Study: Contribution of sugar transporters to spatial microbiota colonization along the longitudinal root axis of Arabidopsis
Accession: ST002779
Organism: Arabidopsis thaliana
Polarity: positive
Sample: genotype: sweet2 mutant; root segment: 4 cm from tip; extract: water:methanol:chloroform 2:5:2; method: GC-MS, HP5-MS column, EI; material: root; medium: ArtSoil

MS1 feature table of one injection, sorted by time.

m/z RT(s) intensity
155.0 332 7.0e3
81.0 332 5.8e3
170.0 332 1.7e3
235.0 332 3.4e3
111.0 333 1.7e3
161.0 333 1.8e3
119.0 333 3.9e3
205.0 333 1.3e3
89.0 334 4.7e3
120.0 334 2.2e3
83.0 336 3.1e3
129.1 336 2.0e3
251.0 336 2.0e3
223.0 336 1.5e3
128.1 336 9.0e3
146.1 339 4.3e3
192.9 339 1.6e3
265.0 339 3.6e3
129.0 339 3.1e3
249.0 339 2.5e3
157.0 339 3.9e3
82.0 340 1.7e3
113.1 340 7.4e3
112.1 340 4.6e3
99.1 340 3.8e3
98.1 341 8.2e3
156.1 341 2.1e3
141.1 341 1.4e3
89.0 341 6.6e3
204.0 341 1.2e3
104.0 342 7.5e3
119.0 342 4.3e3
99.1 344 6.2e3
98.1 344 4.2e3
146.1 344 4.1e3
84.1 344 9.2e3
159.9 344 1.4e3
117.0 345 4.9e3
155.0 345 3.1e3
220.0 345 2.0e3
274.0 345 1.7e3
167.0 345 3.3e3
163.0 345 3.0e3
137.0 345 2.2e3
211.9 345 1.7e3
156.1 346 2.8e3
141.1 346 1.9e3
111.0 346 1.6e3
154.0 347 1.3e3
99.1 349 7.3e3
87.1 349 5.7e3
98.0 349 4.9e3
129.1 349 4.1e3
83.0 349 3.1e3
116.0 349 1.4e3
163.0 351 1.8e3
251.0 351 3.1e3
150.0 352 4.0e3
151.0 352 1.8e3
160.0 352 1.5e3
175.1 352 5.5e3
146.1 353 3.5e3
219.1 353 3.2e3
129.0 353 2.1e3
115.0 353 3.6e3
179.0 355 1.7e3
120.0 357 3.1e3
136.0 357 6.4e3
241.0 357 4.6e3
197.0 357 4.2e3
83.0 357 3.5e3
95.0 357 2.4e3
137.9 357 1.7e3
122.0 357 9.6e3
97.0 357 4.5e3
137.0 357 2.8e3
92.0 357 2.0e3
82.0 357 1.3e3
68.0 357 1.6e3
179.9 358 1.3e3
181.0 358 8.4e3
112.1 358 4.7e3
140.0 358 2.5e3
139.0 358 2.0e3
180.0 358 1.6e3
281.0 358 2.4e3
205.0 358 1.6e3
175.0 358 1.3e3
248.9 358 1.3e3
279.1 359 7.3e3
193.0 359 4.6e3
247.0 359 3.8e3
189.0 359 3.8e3
263.0 359 3.0e3
265.0 359 2.7e3
176.9 359 2.4e3
202.9 359 1.6e3
247.9 359 1.2e3
154.0 360 4.3e3
113.1 360 6.2e3
155.0 360 1.2e3
171.1 360 4.2e3
87.0 360 4.0e3
115.1 360 4.8e3
173.0 361 1.3e3
217.0 362 1.4e3
99.0 363 9.6e3
98.0 363 6.5e3
174.0 366 5.2e3
175.0 366 1.4e3
228.0 366 6.9e3
95.0 367 2.4e3
128.1 367 5.9e3
111.1 367 2.0e3
97.1 367 5.7e3
98.1 368 8.6e3
166.0 369 3.9e3
83.1 369 5.1e3
170.2 369 4.1e3
68.0 369 2.5e3
155.1 369 2.2e3
341.0 370 1.6e3
112.1 370 9.7e3
141.0 370 1.9e3
204.0 370 1.5e3
174.1 370 8.5e3
175.0 370 3.3e3
299.1 370 2.7e3
264.0 370 2.3e3
164.9 370 1.7e3
156.1 370 1.7e3
176.0 370 1.6e3
129.1 370 1.5e3
82.0 370 1.3e3
178.0 370 1.2e3
160.9 370 1.2e3
193.0 370 1.0e4
189.0 370 1.0e4
133.0 370 9.6e3
247.0 370 8.7e3
177.0 370 5.3e3
140.0 370 5.2e3
265.0 370 4.8e3
119.0 370 4.0e3
205.0 370 3.3e3
211.0 370 3.0e3
96.0 370 2.8e3
249.0 370 2.6e3
162.9 370 2.2e3
124.0 370 2.1e3
299.0 370 2.1e3
178.9 370 2.0e3
266.0 370 1.7e3
263.0 371 6.3e3
203.0 371 3.1e3
259.1 372 6.6e3
187.1 372 5.8e3
137.9 372 3.3e3
145.0 372 2.7e3
104.0 372 2.6e3
212.0 372 2.6e3
304.1 372 5.8e3
256.0 372 2.4e3
84.1 373 8.9e3
113.1 373 7.5e3
99.1 373 4.6e3
170.2 373 1.8e3
89.0 373 2.6e3
115.0 373 3.5e3
101.0 374 5.5e3
102.1 374 4.7e3
129.0 374 4.2e3
61.0 374 2.9e3
88.9 374 2.8e3
203.0 374 2.4e3
175.0 374 2.3e3
66.9 374 4.2e3
87.0 374 3.5e3
228.0 374 1.7e3
285.0 377 1.5e3
189.0 377 1.2e3
174.1 377 8.3e3
221.1 378 3.3e3
251.0 378 2.7e3
197.0 379 2.5e3
83.0 379 2.3e3
132.0 379 7.2e3
129.0 379 5.5e3
145.0 379 3.2e3
116.0 379 2.1e3
81.0 380 2.6e3
159.0 380 1.2e3
105.0 381 7.8e3
120.0 382 3.5e3
205.0 383 9.1e3
133.0 383 8.0e3
161.0 383 4.5e3
81.0 383 2.6e3
192.9 383 2.1e3
207.0 383 8.2e3
